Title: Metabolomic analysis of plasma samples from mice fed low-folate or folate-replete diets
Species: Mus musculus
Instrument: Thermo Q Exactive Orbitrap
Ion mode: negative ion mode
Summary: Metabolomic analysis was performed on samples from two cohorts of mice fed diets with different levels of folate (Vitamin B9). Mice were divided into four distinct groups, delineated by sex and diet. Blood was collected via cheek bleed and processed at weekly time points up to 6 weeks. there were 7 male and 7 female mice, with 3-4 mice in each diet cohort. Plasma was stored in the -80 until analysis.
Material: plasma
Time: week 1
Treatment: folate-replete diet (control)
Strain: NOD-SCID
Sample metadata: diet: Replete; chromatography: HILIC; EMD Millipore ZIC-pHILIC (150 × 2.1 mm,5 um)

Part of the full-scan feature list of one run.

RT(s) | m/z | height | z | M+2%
10 | 94.981 | 3.3e6 | - | -
12 | 172.958 | 5.7e5 | - | -
31 | 94.981 | 3.4e6 | - | -
32 | 172.958 | 6.0e5 | - | -
33 | 94.981 | 3.2e6 | - | -
48 | 172.958 | 6.2e5 | - | -
63 | 94.981 | 3.5e6 | - | -
78 | 172.958 | 6.5e5 | - | -
89 | 94.981 | 3.6e6 | - | -
90 | 366.015 | 5.5e5 | 2 | -
91 | 296.086 | 3.1e6 | 2 | -
91 | 465.305 | 2.4e6 | 1 | 3
91 | 297.085 | 2.3e6 | 2 | -
92 | 484.306 | 1.7e6 | 1 | -
92 | 278.226 | 1.2e6 | 2 | -
93 | 654.306 | 2.6e6 | 1 | 6
93 | 945.362 | 1.5e6 | 1 | 17
93 | 557.460 | 1.4e6 | 1 | -
93 | 627.503 | 1.0e6 | 1 | 24
93 | 559.476 | 9.3e5 | - | -
93 | 534.303 | 5.2e5 | 1 | -
94 | 626.274 | 5.9e5 | 1 | -
96 | 857.526 | 2.6e6 | 1 | -
96 | 312.291 | 1.2e6 | 1 | -
96 | 736.524 | 5.5e5 | - | -
96 | 284.260 | 5.3e5 | - | -
97 | 883.541 | 1.7e6 | - | -
97 | 894.593 | 1.6e6 | - | -
97 | 859.539 | 1.1e6 | - | -
97 | 840.547 | 1.0e6 | - | -
97 | 282.281 | 7.1e5 | - | -
97 | 555.444 | 6.8e5 | - | -
97 | 429.375 | 6.2e5 | 1 | -
97 | 123.902 | 6.0e5 | - | -
97 | 893.581 | 5.4e5 | - | -
98 | 885.556 | 1.1e7 | 1 | -
98 | 816.545 | 1.0e6 | - | -
98 | 337.312 | 7.0e5 | - | -
98 | 697.485 | 6.8e5 | - | -
98 | 861.556 | 6.4e5 | - | -
98 | 833.523 | 5.8e5 | 1 | -
98 | 698.490 | 5.2e5 | - | -
99 | 818.561 | 1.4e7 | 1 | -
99 | 842.563 | 1.0e7 | 1 | -
99 | 866.562 | 6.8e6 | 1 | -
99 | 90.954 | 7.4e5 | - | -
99 | 738.512 | 5.6e5 | 1 | -
100 | 844.577 | 5.1e6 | 1 | -
100 | 329.249 | 4.5e6 | 1 | 3
100 | 339.201 | 1.8e6 | 1 | -
100 | 331.265 | 1.7e6 | 1 | -
100 | 311.296 | 1.2e6 | 1 | -
100 | 509.211 | 9.0e5 | 1 | -
100 | 507.274 | 6.3e5 | - | -
100 | 297.281 | 5.8e5 | - | -
101 | 283.265 | 4.2e7 | 1 | 2
101 | 327.234 | 3.4e7 | 1 | 3
101 | 305.249 | 9.6e6 | 1 | 4
101 | 309.281 | 6.4e6 | 1 | -
101 | 846.594 | 5.5e6 | 1 | 17
101 | 325.185 | 3.9e6 | 1 | 5
101 | 870.593 | 3.6e6 | 1 | 30
101 | 307.265 | 3.0e6 | 1 | -
101 | 298.944 | 2.9e6 | - | -
101 | 887.566 | 2.3e6 | - | -
101 | 884.544 | 9.0e5 | - | -
101 | 895.596 | 8.5e5 | 1 | -
101 | 766.545 | 8.1e5 | - | -
101 | 355.265 | 8.0e5 | 1 | -
101 | 762.514 | 7.9e5 | 1 | -
101 | 817.548 | 6.3e5 | - | -
101 | 746.517 | 5.7e5 | - | -
101 | 756.560 | 5.5e5 | - | -
102 | 281.249 | 1.9e8 | 1 | 2
102 | 279.234 | 1.9e8 | 1 | 3
102 | 303.234 | 3.1e7 | 1 | 2
102 | 374.246 | 9.5e6 | 1 | -
102 | 311.169 | 4.4e6 | 1 | 5
102 | 301.218 | 4.0e6 | - | -
102 | 269.249 | 1.8e6 | 1 | -
102 | 297.154 | 1.6e6 | 1 | -
102 | 265.148 | 1.5e6 | - | -
102 | 329.192 | 1.3e6 | 1 | -
102 | 892.577 | 1.2e6 | - | -
102 | 295.265 | 6.5e5 | - | -
102 | 275.202 | 5.2e5 | - | -
104 | 255.233 | 2.0e8 | 1 | 1
104 | 277.218 | 2.5e7 | 1 | 6
104 | 267.233 | 2.3e6 | 1 | -
105 | 253.218 | 7.0e7 | 1 | 2
105 | 344.155 | 6.3e6 | - | -
105 | 241.218 | 1.7e6 | 1 | -
105 | 251.202 | 1.3e6 | 1 | -
105 | 279.250 | 1.3e6 | - | -
105 | 279.246 | 1.1e6 | - | -
105 | 281.262 | 8.4e5 | - | -
105 | 249.186 | 7.8e5 | - | -
106 | 227.202 | 2.7e7 | 1 | 1
106 | 237.186 | 4.4e6 | 1 | -
106 | 223.171 | 2.3e6 | 1 | -
106 | 235.171 | 1.2e6 | 1 | -
106 | 302.222 | 1.1e6 | - | -
106 | 291.037 | 6.5e5 | - | -
107 | 225.187 | 5.2e6 | 1 | -
107 | 280.265 | 4.7e6 | - | -
107 | 237.150 | 4.2e6 | 1 | -
107 | 297.244 | 1.9e6 | - | -
107 | 299.260 | 1.6e6 | - | -
107 | 241.182 | 1.3e6 | - | -
107 | 278.249 | 1.2e6 | - | -
107 | 295.229 | 9.7e5 | - | -
107 | 888.572 | 8.5e5 | 1 | -
107 | 319.229 | 7.1e5 | - | -
107 | 608.359 | 5.3e5 | - | -
107 | 265.157 | 5.2e5 | - | -
108 | 199.171 | 4.6e6 | 1 | -
108 | 629.332 | 2.3e6 | 1 | -
108 | 271.228 | 2.0e6 | 1 | -
108 | 248.081 | 1.6e6 | - | -
108 | 291.125 | 1.6e6 | 2 | -
108 | 463.284 | 1.3e6 | - | -
108 | 345.158 | 1.2e6 | - | -
108 | 239.166 | 1.1e6 | 1 | -
108 | 291.070 | 1.0e6 | 1 | -
108 | 269.212 | 7.7e5 | 1 | -
108 | 522.358 | 7.7e5 | 1 | -
108 | 566.328 | 6.6e5 | - | -
108 | 573.183 | 6.3e5 | 1 | -
108 | 221.155 | 6.0e5 | - | -
108 | 213.186 | 5.8e5 | - | -
108 | 223.029 | 5.2e5 | - | -
110 | 185.155 | 1.5e6 | 1 | -
110 | 195.139 | 8.4e5 | - | -
110 | 197.155 | 6.5e5 | - | -
112 | 584.359 | 2.0e7 | 1 | 7
112 | 604.327 | 1.4e7 | 1 | -
112 | 437.269 | 4.6e6 | - | -
112 | 606.344 | 4.1e6 | 1 | -
112 | 524.279 | 2.6e6 | 1 | -
112 | 480.311 | 2.5e6 | - | -
112 | 459.253 | 2.2e6 | - | -
112 | 385.224 | 2.1e6 | 1 | -
112 | 478.295 | 1.3e6 | - | -
112 | 461.268 | 1.1e6 | - | -
112 | 483.253 | 8.7e5 | - | -
112 | 193.091 | 8.3e5 | - | -
112 | 520.342 | 7.3e5 | - | -
112 | 213.150 | 6.7e5 | - | -
112 | 243.197 | 5.2e5 | - | -
113 | 582.344 | 1.8e7 | 1 | -
113 | 628.329 | 5.9e6 | - | -
113 | 500.279 | 3.6e6 | 1 | -
113 | 457.237 | 2.3e6 | 1 | -
113 | 460.259 | 1.3e6 | - | -
113 | 481.237 | 1.1e6 | 1 | -
113 | 619.292 | 1.0e6 | - | -
113 | 251.166 | 7.1e5 | - | -
114 | 580.328 | 3.4e7 | 1 | -
114 | 409.237 | 1.3e7 | 1 | 5
114 | 433.237 | 8.5e6 | 1 | -
114 | 171.139 | 7.9e6 | 1 | -
114 | 435.253 | 7.4e6 | 1 | -
114 | 476.279 | 2.9e6 | 1 | -
114 | 253.145 | 1.1e6 | 1 | -
114 | 152.996 | 8.9e5 | - | -
114 | 542.326 | 8.5e5 | - | -
114 | 180.019 | 7.0e5 | - | -
114 | 602.312 | 6.6e5 | 1 | -
114 | 183.139 | 6.6e5 | - | -
115 | 452.279 | 3.0e6 | - | -
115 | 494.326 | 2.0e6 | 1 | -
115 | 518.326 | 1.4e6 | 1 | -
115 | 438.272 | 1.2e6 | 1 | -
115 | 226.145 | 1.0e6 | 1 | -
115 | 185.119 | 6.5e5 | - | -
115 | 481.314 | 6.4e5 | - | -
115 | 488.279 | 5.6e5 | 1 | -
116 | 556.328 | 4.8e7 | 1 | 6
116 | 157.124 | 1.8e7 | 1 | -
116 | 169.124 | 2.2e6 | 1 | -
116 | 554.313 | 1.9e6 | - | -
116 | 165.041 | 1.4e6 | - | -
116 | 464.278 | 1.0e6 | - | -
116 | 307.065 | 7.5e5 | - | -
117 | 94.981 | 3.4e6 | - | -
117 | 167.108 | 1.3e6 | - | -
117 | 359.191 | 9.7e5 | 1 | -
117 | 270.208 | 7.5e5 | - | -
119 | 468.250 | 5.6e5 | 1 | -
119 | 578.312 | 5.4e5 | - | -
120 | 165.092 | 3.4e6 | 1 | -
120 | 222.114 | 6.4e5 | - | -
121 | 245.049 | 1.1e6 | 1 | -
121 | 221.082 | 7.4e5 | - | -
121 | 453.283 | 6.7e5 | - | -
122 | 143.108 | 1.3e7 | 1 | -
122 | 155.108 | 1.3e6 | - | -
123 | 375.186 | 8.0e5 | 1 | -
124 | 200.130 | 2.4e6 | 1 | -
125 | 242.177 | 2.4e7 | 1 | 1
125 | 213.093 | 6.2e5 | - | -
127 | 198.114 | 2.2e6 | 1 | -
128 | 187.007 | 1.3e6 | - | -
129 | 129.092 | 1.5e7 | - | -
129 | 514.285 | 5.6e5 | 1 | -
130 | 171.103 | 1.9e6 | 1 | 15
130 | 153.020 | 5.2e5 | - | -
131 | 228.161 | 2.4e6 | 1 | -
131 | 237.125 | 1.7e6 | 1 | -
131 | 378.242 | 1.3e6 | 1 | -
131 | 283.192 | 6.2e5 | - | -
131 | 256.156 | 6.2e5 | - | -
131 | 141.092 | 5.8e5 | - | -
132 | 129.056 | 1.6e7 | 1 | -
132 | 115.077 | 1.4e7 | 1 | -
132 | 300.183 | 5.5e6 | 1 | -
132 | 172.098 | 3.5e6 | 1 | -
132 | 242.140 | 2.3e6 | 1 | -
132 | 257.176 | 2.1e6 | 1 | -
132 | 300.193 | 1.8e6 | 1 | -
132 | 825.740 | 1.5e6 | 3 | -
132 | 309.102 | 1.5e6 | 1 | -
132 | 407.281 | 1.3e6 | 1 | -
132 | 443.157 | 1.2e6 | 1 | -
132 | 267.124 | 1.1e6 | - | -
132 | 214.145 | 7.3e5 | - | -
132 | 255.161 | 7.1e5 | - | -
132 | 281.177 | 6.6e5 | - | -
132 | 128.085 | 5.8e5 | - | -
132 | 321.139 | 5.4e5 | - | -
132 | 263.150 | 5.3e5 | - | -
133 | 216.088 | 1.2e7 | 1 | -
133 | 128.036 | 3.6e6 | - | -
133 | 241.145 | 6.8e5 | - | -
133 | 236.093 | 6.6e5 | - | -
135 | 243.161 | 5.3e5 | - | -
137 | 206.083 | 2.7e6 | 1 | -
138 | 172.992 | 1.2e6 | - | -
138 | 295.131 | 5.7e5 | 1 | -
147 | 222.027 | 2.9e6 | 1 | 10
149 | 172.992 | 1.8e7 | 1 | 4
149 | 170.046 | 1.5e6 | - | -
153 | 91.022 | 1.3e6 | 1 | 3
160 | 192.067 | 4.1e6 | 1 | -
160 | 131.072 | 7.9e5 | 1 | -
165 | 202.073 | 1.7e6 | 1 | -
169 | 166.055 | 2.5e6 | - | -
170 | 156.031 | 9.3e5 | - | -
171 | 94.981 | 3.8e6 | - | -
171 | 115.040 | 2.8e6 | 1 | -
172 | 188.987 | 5.7e5 | 1 | -
174 | 101.061 | 1.3e6 | - | -
177 | 166.055 | 2.6e6 | - | -
178 | 279.996 | 6.1e5 | 1 | 8
179 | 125.036 | 7.1e5 | 1 | 8
181 | 190.055 | 1.5e6 | - | -
181 | 178.051 | 9.6e5 | 1 | -
185 | 121.030 | 3.1e6 | 1 | -
190 | 245.094 | 6.7e5 | 1 | -
191 | 166.055 | 2.7e6 | - | -
191 | 203.998 | 1.5e6 | 1 | 5
193 | 117.056 | 2.6e6 | 1 | -
198 | 94.981 | 3.7e6 | - | -
199 | 176.039 | 5.7e5 | - | -
206 | 202.052 | 1.4e6 | 1 | -
208 | 124.992 | 1.4e6 | 1 | 4
211 | 94.981 | 3.9e6 | - | -
212 | 166.055 | 2.8e6 | - | -
213 | 183.067 | 1.6e6 | 1 | -
216 | 87.045 | 1.1e6 | 1 | -
234 | 261.044 | 5.1e5 | 1 | -
235 | 279.996 | 3.8e6 | 1 | 9
235 | 166.055 | 2.9e6 | - | -
237 | 94.981 | 3.9e6 | - | -
240 | 179.035 | 1.3e6 | - | -
243 | 204.067 | 2.0e6 | 1 | -
244 | 212.003 | 2.9e7 | 1 | 4
248 | 179.035 | 2.1e6 | 1 | -
253 | 166.055 | 3.0e6 | - | -
253 | 222.078 | 7.7e5 | - | -
257 | 103.040 | 4.3e6 | 1 | -
257 | 94.981 | 4.0e6 | - | -
257 | 166.055 | 3.0e6 | - | -
257 | 87.009 | 2.7e6 | - | -
257 | 146.909 | 8.0e5 | - | -
262 | 87.009 | 6.4e6 | - | -
266 | 128.036 | 2.0e6 | - | -
267 | 87.009 | 8.4e6 | 1 | -
269 | 87.009 | 7.9e6 | 1 | -
271 | 128.036 | 3.1e6 | - | -
274 | 94.981 | 4.0e6 | - | -
275 | 166.055 | 2.9e6 | - | -
277 | 174.078 | 7.7e5 | 1 | -
279 | 128.036 | 4.1e6 | 1 | -
280 | 112.052 | 7.4e5 | 1 | -
280 | 110.976 | 5.5e5 | - | -
282 | 218.104 | 2.2e6 | - | -
283 | 94.981 | 4.0e6 | - | -
283 | 164.072 | 8.7e5 | - | -
294 | 166.055 | 3.0e6 | - | -
294 | 165.075 | 1.1e6 | - | -
300 | 111.020 | 1.5e6 | 1 | -
300 | 327.025 | 1.3e6 | 1 | 33
301 | 82.954 | 2.3e6 | - | -
301 | 84.951 | 7.8e5 | - | -
301 | 408.142 | 7.5e5 | 1 | -
302 | 164.072 | 1.7e7 | 1 | -
302 | 166.018 | 4.3e6 | - | -
302 | 181.051 | 2.7e6 | - | -
302 | 243.063 | 8.3e5 | 1 | -
303 | 174.099 | 7.5e6 | - | -
303 | 135.067 | 1.3e6 | - | -
303 | 147.046 | 8.2e5 | 1 | -
304 | 173.096 | 5.8e5 | - | -
307 | 166.018 | 4.8e6 | 1 | 5
308 | 245.078 | 7.4e5 | 1 | -
308 | 87.045 | 6.4e5 | - | -
309 | 181.051 | 3.4e6 | 1 | -
310 | 135.067 | 5.7e6 | - | -
312 | 239.041 | 8.7e5 | 1 | -
313 | 87.045 | 7.5e5 | 1 | -
313 | 279.126 | 6.7e5 | 1 | -
314 | 196.029 | 1.8e6 | 1 | -
316 | 94.981 | 4.3e6 | - | -
316 | 91.040 | 6.7e5 | 1 | -
317 | 103.040 | 1.3e6 | 1 | -
322 | 166.055 | 3.1e6 | - | -
322 | 103.040 | 1.4e6 | 1 | -
329 | 89.025 | 4.8e6 | - | -
333 | 89.025 | 3.1e7 | - | -
335 | 130.088 | 2.2e7 | - | -
336 | 189.058 | 5.7e5 | - | -
337 | 89.025 | 1.8e8 | - | -
337 | 825.740 | 6.3e5 | - | -
341 | 89.002 | 9.1e5 | - | -
342 | 130.088 | 3.3e7 | 1 | -
342 | 90.028 | 1.1e7 | - | -
343 | 166.055 | 3.6e6 | 1 | -
343 | 826.408 | 6.8e5 | - | -
344 | 270.976 | 5.8e6 | - | -
344 | 137.105 | 5.1e6 | - | -
344 | 288.987 | 3.0e6 | - | -
344 | 287.990 | 7.4e5 | - | -
344 | 271.975 | 5.3e5 | - | -
347 | 89.022 | 2.8e6 | - | -
347 | 221.013 | 1.9e6 | 1 | -
347 | 269.979 | 1.5e6 | - | -
347 | 89.021 | 1.0e6 | - | -
347 | 89.034 | 5.5e5 | - | -
348 | 187.042 | 1.3e8 | 1 | 1
348 | 186.046 | 3.1e7 | 1 | 29
348 | 115.021 | 1.7e6 | - | -
348 | 89.002 | 1.6e6 | - | -
348 | 89.048 | 1.1e6 | - | -
348 | 826.074 | 8.8e5 | 1 | -
349 | 87.009 | 1.3e6 | - | -
349 | 192.998 | 1.1e6 | - | -
350 | 89.025 | 4.1e8 | 1 | 1
351 | 187.047 | 1.2e6 | - | -
351 | 187.035 | 6.6e5 | - | -
352 | 166.055 | 3.2e6 | - | -
354 | 89.025 | 3.7e8 | 1 | -
354 | 90.028 | 1.4e7 | - | -
354 | 103.040 | 2.0e6 | 1 | -
356 | 89.003 | 8.0e5 | - | -
357 | 201.058 | 9.6e5 | 1 | -
358 | 89.025 | 1.3e8 | - | -
367 | 89.025 | 2.4e7 | - | -
369 | 130.088 | 1.8e7 | 1 | -
370 | 137.105 | 4.9e6 | - | -
370 | 128.036 | 1.3e6 | - | -
371 | 135.032 | 1.5e6 | - | -
371 | 123.902 | 6.2e5 | - | -
372 | 267.074 | 7.9e6 | 1 | 2
375 | 132.868 | 5.8e5 | - | -
377 | 89.025 | 1.2e7 | - | -
377 | 196.073 | 1.6e6 | 1 | -
378 | 148.044 | 3.6e6 | - | -
378 | 155.010 | 1.3e6 | - | -
378 | 119.035 | 5.7e5 | 1 | -
380 | 154.058 | 1.5e6 | - | -
380 | 126.905 | 5.5e5 | - | -
383 | 148.044 | 4.7e6 | 1 | 5
383 | 132.868 | 1.0e6 | - | -
384 | 128.036 | 2.3e7 | 1 | 1
384 | 155.010 | 1.8e6 | 1 | -
384 | 111.020 | 1.6e6 | 1 | -
384 | 302.001 | 7.6e5 | 1 | 8
385 | 203.083 | 2.7e7 | 1 | -
385 | 154.058 | 1.9e6 | - | -
385 | 116.051 | 7.2e5 | - | -
385 | 134.865 | 6.4e5 | - | -
385 | 429.156 | 6.0e5 | - | -
386 | 377.049 | 1.2e6 | 1 | 5
386 | 134.049 | 6.3e5 | - | -
387 | 225.065 | 7.1e5 | - | -
390 | 132.868 | 8.8e5 | - | -
391 | 269.188 | 1.3e6 | 1 | -
391 | 408.091 | 9.0e5 | - | -
392 | 170.997 | 5.7e5 | - | -
